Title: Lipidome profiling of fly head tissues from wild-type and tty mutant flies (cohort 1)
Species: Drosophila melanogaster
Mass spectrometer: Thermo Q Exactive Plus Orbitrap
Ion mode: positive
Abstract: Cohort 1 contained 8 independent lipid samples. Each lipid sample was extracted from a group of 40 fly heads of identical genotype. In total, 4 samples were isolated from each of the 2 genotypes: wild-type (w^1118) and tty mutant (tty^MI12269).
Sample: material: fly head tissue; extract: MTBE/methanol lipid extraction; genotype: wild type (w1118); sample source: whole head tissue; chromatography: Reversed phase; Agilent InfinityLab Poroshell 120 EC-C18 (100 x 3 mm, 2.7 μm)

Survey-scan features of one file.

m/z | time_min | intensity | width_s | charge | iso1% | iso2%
759.573 | 16.48 | 5.9e4 | 4 | - | - | -
879.741 | 16.49 | 5.3e5 | 11 | 1 | 63 | -
640.594 | 16.49 | 2.5e5 | 9 | 1 | 22 | -
747.723 | 16.49 | 1.6e5 | 10 | - | - | -
771.648 | 16.49 | 1.4e5 | 19 | - | - | -
564.989 | 16.49 | 1.2e5 | 4 | - | - | -
618.531 | 16.49 | 8.3e4 | 7 | - | - | -
764.749 | 16.49 | 6.9e4 | 10 | - | - | -
732.591 | 16.49 | 6.2e4 | 8 | - | - | -
564.507 | 16.49 | 5.8e4 | 7 | - | - | -
568.603 | 16.49 | 5.8e4 | 5 | - | - | -
365.236 | 16.49 | 5.7e4 | 14 | - | - | -
472.436 | 16.50 | 4.0e5 | 105 | - | - | -
808.766 | 16.50 | 2.8e5 | 7 | - | - | -
535.509 | 16.50 | 9.5e4 | 9 | - | - | -
449.912 | 16.50 | 6.5e4 | 5 | - | - | -
537.525 | 16.50 | 6.3e4 | 9 | - | - | -
635.567 | 16.50 | 6.3e4 | 7 | - | - | -
785.699 | 16.50 | 5.8e4 | 5 | - | - | -
331.002 | 16.50 | 5.5e4 | 4 | - | - | -
636.571 | 16.50 | 5.3e4 | 5 | - | - | -
624.572 | 16.51 | 2.7e5 | 9 | - | - | -
797.664 | 16.51 | 1.0e5 | 13 | 1 | 52 | -
905.757 | 16.51 | 6.8e4 | 6 | - | - | -
799.679 | 16.51 | 2.9e5 | 16 | 1 | 54 | -
867.741 | 16.51 | 2.8e5 | 8 | - | - | -
617.527 | 16.51 | 1.5e5 | 8 | - | - | -
971.884 | 16.51 | 1.4e5 | 2 | - | - | -
928.833 | 16.51 | 1.3e5 | 4 | - | - | -
771.718 | 16.51 | 1.1e5 | 4 | - | - | -
775.754 | 16.51 | 1.1e5 | 8 | - | - | -
352.306 | 16.51 | 8.5e4 | 6 | - | - | -
337.105 | 16.51 | 8.4e4 | 6 | - | - | -
666.619 | 16.51 | 8.2e4 | 6 | - | - | -
718.604 | 16.51 | 7.0e4 | 6 | - | - | -
811.716 | 16.51 | 6.6e4 | 6 | - | - | -
869.748 | 16.51 | 6.2e4 | 6 | - | - | -
833.242 | 16.51 | 5.4e4 | 12 | - | - | -
662.587 | 16.52 | 3.9e5 | 9 | 1 | 59 | -
643.543 | 16.52 | 3.2e5 | 9 | 1 | 42 | 19
825.696 | 16.52 | 2.2e5 | 13 | - | - | -
563.540 | 16.52 | 9.7e4 | 11 | - | - | -
750.661 | 16.52 | 8.5e4 | 4 | - | - | -
620.634 | 16.52 | 6.9e4 | 10 | - | - | -
464.374 | 16.52 | 5.2e4 | 5 | - | - | -
369.351 | 16.52 | 5.2e4 | 4 | - | - | -
363.305 | 16.53 | 1.5e5 | 8 | - | - | -
370.346 | 16.53 | 1.2e5 | 6 | - | - | -
789.733 | 16.53 | 1.1e5 | 9 | - | - | -
748.726 | 16.53 | 1.0e5 | 8 | - | - | -
865.840 | 16.53 | 1.0e5 | 10 | - | - | -
792.781 | 16.53 | 9.4e4 | 27 | - | - | -
756.699 | 16.53 | 8.7e4 | 7 | - | - | -
612.572 | 16.53 | 8.0e4 | 6 | - | - | -
657.586 | 16.53 | 6.7e4 | 7 | - | - | -
520.436 | 16.54 | 3.3e5 | 132 | - | - | -
745.632 | 16.54 | 1.2e5 | 16 | - | - | -
625.575 | 16.54 | 1.1e5 | 9 | - | - | -
534.452 | 16.54 | 1.1e5 | 49 | - | - | -
772.651 | 16.54 | 6.7e4 | 4 | - | - | -
652.593 | 16.55 | 3.8e5 | 6 | - | - | -
629.527 | 16.55 | 1.7e5 | 7 | 1 | 38 | -
890.853 | 16.55 | 1.5e5 | 10 | - | - | -
656.546 | 16.55 | 1.5e5 | 10 | - | - | -
689.559 | 16.55 | 7.3e4 | 10 | - | - | -
735.815 | 16.55 | 7.1e4 | 9 | - | - | -
465.296 | 16.55 | 5.7e4 | 9 | - | - | -
906.761 | 16.55 | 5.6e4 | 5 | - | - | -
595.622 | 16.55 | 4.9e4 | 4 | - | - | -
896.854 | 16.56 | 1.2e5 | 12 | - | - | -
380.279 | 16.56 | 7.5e4 | 11 | - | - | -
625.969 | 16.57 | 6.2e4 | 4 | - | - | -
788.544 | 16.57 | 5.2e4 | 7 | - | - | -
309.258 | 16.57 | 2.1e5 | 9 | - | - | -
734.812 | 16.57 | 1.1e5 | 13 | - | - | -
880.796 | 16.57 | 8.8e4 | 4 | 1 | 71 | -
719.542 | 16.57 | 7.3e4 | 29 | - | - | -
831.731 | 16.57 | 5.4e4 | 4 | - | - | -
665.606 | 16.58 | 4.9e5 | 14 | 1 | 23 | -
634.564 | 16.58 | 4.7e5 | 8 | - | - | -
909.868 | 16.58 | 4.0e5 | 9 | 1 | 36 | -
655.543 | 16.58 | 3.0e5 | 8 | - | - | -
937.889 | 16.58 | 2.9e5 | 10 | 1 | 24 | -
506.421 | 16.58 | 2.9e5 | 342 | - | - | -
647.577 | 16.58 | 2.8e5 | 18 | 1 | 62 | -
304.248 | 16.58 | 2.4e5 | 342 | - | - | -
450.333 | 16.58 | 1.3e5 | 128 | - | - | -
871.715 | 16.58 | 1.2e5 | 9 | 1 | 50 | -
891.856 | 16.58 | 9.4e4 | 13 | - | - | -
682.598 | 16.58 | 8.3e4 | 8 | - | - | -
552.507 | 16.58 | 7.8e4 | 10 | - | - | -
605.550 | 16.58 | 6.8e4 | 8 | - | - | -
573.488 | 16.58 | 5.5e4 | 3 | - | - | -
746.570 | 16.59 | 8.3e4 | 12 | - | - | -
468.413 | 16.59 | 5.1e4 | 5 | - | - | -
594.619 | 16.60 | 9.4e4 | 12 | - | - | -
384.371 | 16.61 | 2.1e5 | 10 | - | - | -
743.542 | 16.61 | 9.5e4 | 21 | - | - | -
717.601 | 16.61 | 8.4e4 | 27 | - | - | -
954.834 | 16.61 | 7.7e4 | 13 | - | - | -
